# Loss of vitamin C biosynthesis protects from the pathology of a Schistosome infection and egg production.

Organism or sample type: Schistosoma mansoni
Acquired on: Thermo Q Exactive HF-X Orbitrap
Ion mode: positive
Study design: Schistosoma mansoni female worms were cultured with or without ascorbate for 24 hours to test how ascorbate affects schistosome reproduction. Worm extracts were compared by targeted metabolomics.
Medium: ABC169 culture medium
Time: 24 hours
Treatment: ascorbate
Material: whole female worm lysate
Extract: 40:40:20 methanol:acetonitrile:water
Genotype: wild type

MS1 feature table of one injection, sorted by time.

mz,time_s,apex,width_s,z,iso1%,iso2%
118.077,203,7.6e5,8,-,-,-
565.311,203,5.9e5,14,1,35,-
262.179,203,4.1e5,14,-,-,-
332.205,203,2.3e5,13,-,-,-
123.079,203,2.3e5,15,-,-,-
581.305,203,2.3e5,8,-,-,-
661.269,203,1.8e5,14,-,-,-
372.346,203,1.7e5,7,-,-,-
118.063,205,2.2e6,6,-,-,-
127.123,205,2.0e6,5,-,-,-
118.079,205,1.6e6,8,-,-,-
118.094,205,1.3e6,17,-,-,-
623.314,205,1.1e6,13,1,43,-
118.122,205,8.3e5,9,-,-,-
587.353,205,6.9e5,11,1,46,-
559.322,205,5.2e5,14,-,-,-
104.992,205,5.0e5,7,-,-,-
120.093,205,4.5e5,18,-,-,-
123.116,205,4.4e5,13,-,-,-
441.331,205,4.0e5,10,-,-,-
526.312,205,3.7e5,22,-,-,-
573.301,205,3.1e5,7,-,-,-
313.272,205,3.1e5,21,-,-,-
361.341,205,2.5e5,7,-,-,-
221.671,205,2.5e5,7,-,-,-
595.282,205,2.3e5,6,-,-,-
214.180,205,2.0e5,19,-,-,-
119.152,205,1.8e5,56,-,-,-
335.073,205,1.5e5,11,-,-,-
258.169,205,1.3e5,19,-,-,-
247.166,206,1.4e6,19,-,-,-
118.097,206,5.5e5,17,-,-,-
555.292,206,4.9e5,15,-,-,-
136.021,206,2.1e5,21,-,-,-
546.398,206,1.9e5,34,-,-,-
510.316,206,1.7e5,9,-,-,-
654.330,206,1.6e5,19,-,-,-
860.613,206,1.6e5,11,-,-,-
645.296,206,1.5e5,10,-,-,-
117.102,206,1.4e5,8,-,-,-
76.039,206,1.2e5,6,-,-,-
209.153,206,1.1e5,16,-,-,-
81.070,208,2.0e5,14,-,-,-
235.172,209,2.5e5,15,-,-,-
88.021,209,1.1e5,7,-,-,-
138.054,210,1.8e5,52,-,-,-
389.263,210,8.2e4,8,-,-,-
585.338,211,1.4e5,9,-,-,-
118.084,213,2.0e6,6,-,-,-
118.122,213,5.2e5,9,-,-,-
785.585,214,1.5e5,7,-,-,-
99.055,215,6.4e5,82,-,-,-
130.049,215,1.4e5,14,-,-,-
110.060,215,1.1e5,10,-,-,-
113.071,215,1.1e5,17,-,-,-
295.102,215,1.1e5,9,-,-,-
236.204,215,8.8e4,9,-,-,-
248.058,215,7.6e4,8,-,-,-
117.102,216,1.4e5,8,-,-,-
364.245,216,1.1e5,14,-,-,-
305.123,216,7.1e4,8,-,-,-
830.566,216,7.1e4,13,-,-,-
123.117,217,1.7e5,10,-,-,-
302.195,218,1.0e6,25,1,19,-
329.149,218,1.7e5,11,-,-,-
109.101,218,1.4e5,17,-,-,-
128.107,218,1.4e5,6,-,-,-
510.317,218,1.1e5,10,-,-,-
146.117,218,8.8e4,6,-,-,-
118.110,219,1.9e6,6,-,-,-
236.127,219,8.3e4,9,-,-,-
814.629,219,7.7e4,14,-,-,-
136.075,219,6.7e4,9,-,-,-
118.122,221,1.2e6,6,-,-,-
318.299,221,7.2e5,16,1,13,-
256.299,221,3.2e5,10,-,-,-
359.073,221,2.2e5,6,-,-,-
458.346,221,2.1e5,17,-,-,-
81.045,221,2.1e5,16,-,-,-
199.180,221,1.8e5,18,-,-,-
124.039,221,1.7e5,21,-,-,-
663.451,221,1.6e5,23,-,-,-
130.086,221,1.4e5,9,-,-,-
162.076,221,1.2e5,15,-,-,-
860.614,221,9.8e4,8,-,-,-
120.081,221,9.8e4,11,-,-,-
253.190,221,8.7e4,13,-,-,-
202.184,222,9.5e5,10,-,-,-
90.055,222,7.3e5,32,-,-,-
202.235,222,2.3e5,8,-,-,-
320.262,222,2.3e5,17,-,-,-
213.159,222,1.1e5,15,-,-,-
401.336,222,1.1e5,8,-,-,-
122.043,222,9.3e4,8,-,-,-
202.189,223,1.6e5,8,-,-,-
118.122,224,2.0e6,5,-,-,-
118.080,224,8.6e5,17,-,-,-
387.320,224,1.4e5,6,-,-,-
118.094,225,8.2e5,16,-,-,-
202.187,225,2.9e5,15,-,-,-
